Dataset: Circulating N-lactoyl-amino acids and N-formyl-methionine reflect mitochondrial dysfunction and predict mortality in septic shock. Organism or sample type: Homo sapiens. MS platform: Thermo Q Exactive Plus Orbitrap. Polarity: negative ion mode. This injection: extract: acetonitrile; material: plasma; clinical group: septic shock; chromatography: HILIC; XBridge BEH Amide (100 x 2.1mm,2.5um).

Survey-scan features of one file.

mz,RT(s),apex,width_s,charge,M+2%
88.563,351,1.4e5,18,-,-
862.002,352,6.3e5,15,-,-
305.000,352,5.3e5,33,-,-
537.016,352,4.8e5,33,-,-
79.451,352,3.6e5,11,-,-
739.500,352,3.4e5,16,-,-
799.047,352,3.0e5,20,-,-
897.508,352,2.7e5,33,-,-
371.015,352,2.0e5,14,-,-
73.002,352,1.8e5,14,-,-
292.011,352,1.7e5,28,-,-
413.053,354,7.8e5,6,-,-
495.056,354,6.6e5,6,-,-
210.050,354,6.5e5,5,-,-
128.035,354,5.4e5,6,-,-
801.086,354,5.1e5,5,-,-
727.019,354,4.9e5,14,-,-
657.498,354,4.6e5,14,-,-
619.020,354,3.2e5,22,-,-
305.082,354,2.4e5,14,-,-
289.011,354,2.0e5,11,-,-
155.033,355,4.3e5,34,-,-
743.045,355,3.6e5,5,-,-
212.075,355,2.4e5,309,-,-
140.108,355,2.4e5,17,-,-
362.981,355,2.0e5,22,-,-
117.259,355,1.7e5,32,-,-
756.040,355,1.7e5,14,-,-
318.068,356,4.3e5,10,-,-
932.026,356,2.7e5,15,-,-
223.038,356,2.5e5,11,-,-
554.040,356,2.3e5,20,-,-
534.493,356,2.1e5,7,-,-
226.027,356,2.1e5,32,-,-
422.053,356,2.0e5,6,-,-
141.029,357,8.1e5,21,-,-
850.022,357,4.8e5,15,-,-
258.047,357,3.9e5,8,-,-
429.023,357,2.6e5,33,-,-
304.995,357,2.6e5,6,-,-
70.451,357,1.4e5,21,-,-
517.060,358,7.7e5,6,-,-
350.045,358,6.7e5,5,-,-
268.042,358,5.9e5,6,-,-
432.048,358,4.0e5,8,-,-
141.046,358,3.4e5,13,-,-
514.050,358,3.2e5,6,-,-
681.067,358,2.2e5,7,-,-
114.020,358,1.8e5,9,-,-
211.030,358,1.8e5,7,-,-
504.971,358,1.4e5,15,-,-
141.041,359,6.4e5,22,-,-
599.064,359,5.2e5,7,-,-
188.045,359,2.9e5,6,-,-
459.059,359,2.7e5,5,-,-
237.069,359,2.4e5,6,-,-
511.026,359,2.3e5,31,-,-
113.036,359,1.9e5,11,-,-
295.052,361,3.9e5,7,-,-
377.055,361,3.7e5,6,-,-
142.014,361,2.0e5,10,-,-
140.992,363,5.9e5,9,-,-
237.049,363,5.1e5,5,-,-
193.035,363,4.7e5,5,-,-
174.037,363,2.1e5,14,-,-
146.046,365,7.8e5,5,-,-
250.031,365,2.5e5,5,-,-
174.088,366,5.6e5,5,-,-
256.091,366,4.4e5,5,-,-
131.083,366,3.5e5,5,-,-
140.905,366,2.6e5,21,-,-
286.973,366,2.4e5,16,-,-
91.030,366,1.6e5,10,-,-
425.128,367,8.0e5,5,-,-
81.991,367,3.4e5,35,-,-
73.002,369,2.0e5,16,-,-
554.489,369,2.0e5,17,-,-
512.986,369,1.3e5,11,-,-
792.483,370,3.4e5,17,-,-
113.993,370,3.4e5,10,-,-
628.477,370,3.2e5,15,-,-
97.027,370,2.8e5,8,-,-
774.942,370,2.5e5,5,-,-
329.987,370,2.4e5,16,-,-
371.014,370,2.2e5,10,-,-
222.983,370,1.7e5,13,-,-
127.997,371,6.3e5,18,-,-
809.022,371,6.0e5,8,-,-
141.042,371,5.9e5,13,-,-
468.995,371,5.6e5,9,-,-
669.479,371,5.2e5,8,2,-
838.043,371,3.8e5,8,-,-
183.013,371,3.4e5,36,-,-
304.995,371,2.7e5,13,-,-
903.507,371,2.6e5,6,-,-
328.000,371,2.4e5,20,-,-
845.466,371,1.8e5,18,2,-
123.026,371,1.4e5,16,-,-
70.451,371,1.3e5,6,-,-
778.992,372,8.0e5,28,-,-
586.974,372,7.7e5,13,2,-
594.989,372,7.3e5,7,-,-
616.496,372,6.6e5,9,-,-
803.962,372,5.6e5,9,-,-
686.018,372,5.4e5,7,-,-
873.983,372,5.3e5,14,2,-
635.991,372,4.6e5,9,-,-
222.910,372,4.2e5,10,-,-
79.451,372,4.1e5,8,-,-
598.955,372,3.8e5,25,-,-
955.985,372,3.4e5,8,-,-
884.955,372,3.3e5,8,-,-
920.045,372,3.3e5,10,-,-
73.002,372,3.3e5,7,-,-
938.947,372,3.3e5,9,-,-
856.945,372,3.0e5,7,-,-
386.774,372,2.8e5,7,-,-
553.012,372,2.8e5,11,-,-
950.927,372,2.6e5,18,-,-
673.028,372,2.4e5,7,-,-
966.957,372,2.4e5,20,-,-
770.977,372,2.3e5,10,-,-
141.935,372,2.3e5,7,-,-
82.114,372,2.1e5,6,-,-
681.961,372,2.1e5,8,-,-
223.058,372,2.0e5,13,-,-
70.340,373,8.3e5,9,-,-
832.983,373,7.5e5,7,2,-
657.498,373,6.6e5,8,-,-
688.973,373,5.5e5,21,-,-
914.985,373,5.3e5,7,-,-
710.480,373,5.3e5,9,-,-
860.994,373,5.2e5,9,-,-
545.973,373,5.1e5,9,-,-
553.988,373,5.0e5,10,-,-
739.501,373,4.9e5,8,-,-
751.482,373,4.6e5,6,-,-
76.257,373,4.4e5,33,-,-
780.503,373,4.0e5,8,2,-
223.005,373,4.0e5,8,-,-
944.004,373,3.6e5,7,-,-
96.759,373,3.1e5,33,-,-
676.992,373,3.1e5,13,-,-
387.284,373,2.7e5,7,-,-
942.997,373,2.3e5,8,-,-
289.011,373,2.3e5,16,-,-
915.487,373,2.2e5,9,-,-
635.015,373,1.5e5,11,-,-
141.040,374,8.4e5,8,-,-
533.991,374,7.0e5,9,-,-
862.002,374,6.1e5,8,-,-
768.020,374,6.0e5,6,-,-
885.964,374,6.0e5,8,2,-
647.972,374,5.4e5,17,-,-
698.499,374,5.3e5,8,2,-
606.970,374,4.4e5,22,-,-
575.495,374,4.3e5,8,-,-
727.019,374,4.3e5,8,2,-
932.026,374,3.3e5,6,-,-
238.994,374,2.5e5,6,-,-
108.007,374,2.4e5,34,-,-
768.521,374,2.3e5,6,-,-
763.462,374,2.3e5,9,2,-
101.011,374,1.5e5,19,-,-
74.024,374,1.0e5,8,-,-
532.983,375,8.4e5,26,-,-
680.957,375,7.5e5,21,-,-
265.017,375,2.8e5,28,-,-
565.968,375,2.7e5,14,-,-
590.968,375,1.8e5,6,-,-
354.016,375,1.8e5,8,-,-
142.996,377,8.8e5,46,-,-
413.170,377,8.1e5,5,-,-
368.976,377,7.6e5,5,-,-
639.956,377,2.9e5,29,-,-
221.067,377,1.6e5,11,-,-
87.009,378,8.4e5,5,-,-
100.986,378,8.3e5,3,-,-
85.004,378,4.7e5,9,-,-
113.024,378,2.5e5,24,-,-
255.233,378,2.4e5,130,-,-
118.041,378,2.3e5,17,-,-
87.045,378,1.8e5,207,-,-
128.035,378,1.7e5,5,-,-
71.014,378,1.6e5,23,-,-
649.094,379,7.5e5,4,-,-
117.019,379,3.6e5,6,-,-
395.056,379,3.1e5,4,-,-
539.033,379,2.5e5,5,-,-
351.009,379,1.7e5,5,-,-
605.005,379,1.5e5,5,-,-
117.016,379,1.5e5,7,-,-
137.036,379,1.5e5,5,-,-
293.176,379,1.5e5,6,-,-
121.044,379,1.4e5,6,-,-
329.030,379,9.2e4,5,-,-
112.986,379,8.2e4,22,-,-
253.032,379,6.7e4,5,-,-
627.113,380,5.9e5,5,-,-
140.962,380,5.2e5,7,-,-
